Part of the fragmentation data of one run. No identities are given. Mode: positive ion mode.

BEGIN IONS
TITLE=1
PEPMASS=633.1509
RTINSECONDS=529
633.1483 100
357.0705 4
355.0670 2
283.2690 3
184.8894 3
END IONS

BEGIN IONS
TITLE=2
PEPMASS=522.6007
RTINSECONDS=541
522.5976 100
184.8885 11
END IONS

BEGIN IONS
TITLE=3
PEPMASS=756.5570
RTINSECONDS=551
756.5598 100
502.3383 1
284.8119 2
226.9504 2
184.0738 3
END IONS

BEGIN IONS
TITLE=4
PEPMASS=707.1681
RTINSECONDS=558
707.1675 100
705.5066 2
649.4684 2
373.0990 2
200.9528 3
184.8848 2
184.0728 30
90.9742 2
END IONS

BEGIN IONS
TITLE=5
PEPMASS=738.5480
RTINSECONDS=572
738.5498 100
284.8176 3
226.9462 3
216.9216 4
184.0698 5
END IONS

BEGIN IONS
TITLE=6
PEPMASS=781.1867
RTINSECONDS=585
781.1852 100
320.8663 3
226.9501 9
216.9202 7
200.9528 3
197.0802 4
END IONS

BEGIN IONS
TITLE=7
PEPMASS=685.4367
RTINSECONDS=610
685.4359 100
683.4647 9
410.8517 6
352.8951 5
352.7970 7
282.2751 6
226.9520 31
218.9170 9
216.9213 32
200.9517 7
184.8884 10
158.9637 13
123.0406 5
90.9736 11
80.9464 6
END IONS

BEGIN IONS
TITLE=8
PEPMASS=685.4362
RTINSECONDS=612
685.4368 100
226.9501 17
218.9181 20
216.9243 31
206.8906 5
200.9542 7
158.9637 5
123.0413 5
90.9752 12
82.9426 5
END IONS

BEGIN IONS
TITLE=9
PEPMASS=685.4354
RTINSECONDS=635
685.4349 100
683.5680 3
683.4383 5
321.2423 3
294.9376 4
243.9397 4
226.9500 21
218.9165 7
216.9222 20
158.9646 14
90.9768 3
END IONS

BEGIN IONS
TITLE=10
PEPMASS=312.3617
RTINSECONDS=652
312.3625 100
253.1377 9
237.1108 11
184.8826 6
179.0656 6
175.0325 6
90.9761 7
END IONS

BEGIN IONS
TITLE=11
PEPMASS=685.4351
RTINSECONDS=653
685.4354 100
END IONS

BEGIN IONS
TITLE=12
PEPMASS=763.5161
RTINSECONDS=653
422.8802 1
420.8776 2
362.9276 3
352.8925 2
243.9454 1
226.9513 22
218.9219 5
216.9220 11
200.9537 1
196.8682 1
158.9637 4
102.0745 6
101.0702 100
90.9769 1
END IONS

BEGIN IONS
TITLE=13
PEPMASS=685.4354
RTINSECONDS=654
685.4352 100
END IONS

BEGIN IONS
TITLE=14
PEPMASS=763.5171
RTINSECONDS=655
706.6430 3
420.8795 5
362.9247 4
354.8904 3
352.8985 8
326.8940 2
226.9500 27
218.9202 3
216.9229 15
200.9519 2
158.9632 8
102.0740 4
101.0708 100
90.9745 2
END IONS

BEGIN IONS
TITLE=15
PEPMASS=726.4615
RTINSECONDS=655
688.4435 2
687.4431 11
686.4388 49
685.4359 100
226.9519 1
END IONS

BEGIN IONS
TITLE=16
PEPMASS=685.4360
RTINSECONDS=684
685.4368 100
683.6220 2
683.4365 3
682.5847 1
625.3057 1
560.5236 2
559.5175 1
412.8538 1
343.2204 1
226.9509 5
218.9227 2
217.0466 1
216.9214 7
200.9490 2
197.0833 1
158.9637 5
137.0547 2
80.9480 1
END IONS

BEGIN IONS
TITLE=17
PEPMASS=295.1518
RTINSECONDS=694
295.1509 8
293.1339 7
237.1115 23
235.0944 5
226.9521 5
179.0673 20
158.9623 15
92.9804 4
90.9761 100
END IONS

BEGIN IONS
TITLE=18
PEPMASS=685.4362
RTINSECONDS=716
685.4360 100
683.6266 3
683.5482 1
683.4294 3
683.3690 3
283.2669 2
237.1083 1
226.9504 7
216.9226 3
158.9641 4
137.0580 2
END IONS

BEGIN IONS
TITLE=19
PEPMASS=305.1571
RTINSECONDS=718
305.1557 100
303.1457 3
249.1088 4
212.2362 10
91.0551 5
END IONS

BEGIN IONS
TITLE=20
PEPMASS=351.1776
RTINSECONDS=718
351.1813 20
349.1826 100
293.1341 25
279.1584 5
235.0940 6
226.9523 5
163.0732 5
158.9629 8
90.9762 18
END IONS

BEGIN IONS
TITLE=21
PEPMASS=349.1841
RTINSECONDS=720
349.1837 100
347.2204 4
347.1739 7
293.1354 12
289.1469 3
90.9751 7
END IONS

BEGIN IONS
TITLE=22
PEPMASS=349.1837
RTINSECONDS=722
349.1832 100
293.1367 10
237.1113 3
235.0929 4
END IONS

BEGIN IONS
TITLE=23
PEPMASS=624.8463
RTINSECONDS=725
623.0297 16
622.0288 100
559.0111 1
558.0167 4
541.0085 2
540.0069 10
477.9896 4
475.9954 2
455.9885 3
415.9706 2
413.9749 1
393.9689 3
331.9550 2
226.9523 3
218.9178 1
216.9206 2
200.9525 5
158.9648 2
END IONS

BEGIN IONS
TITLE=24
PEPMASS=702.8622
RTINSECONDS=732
362.9257 17
362.8504 4
306.8983 4
296.8660 8
291.9083 4
282.8975 4
280.8981 9
227.9613 6
226.9511 100
216.9238 5
200.9506 6
184.0744 11
158.9635 31
90.9754 5
END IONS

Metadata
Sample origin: Mus musculus
Mass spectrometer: maXis
Sample: extract: 50% methanol; sex: female; health: healthy; method: C18 reverse phase, positive ESI, Bruker maXis Impact; material: feces; time: day 0; treatment: Salmonella infection
Data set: SEED - Mouse Fecal Samples
Tags: mouse, fecal, CMI, SEED
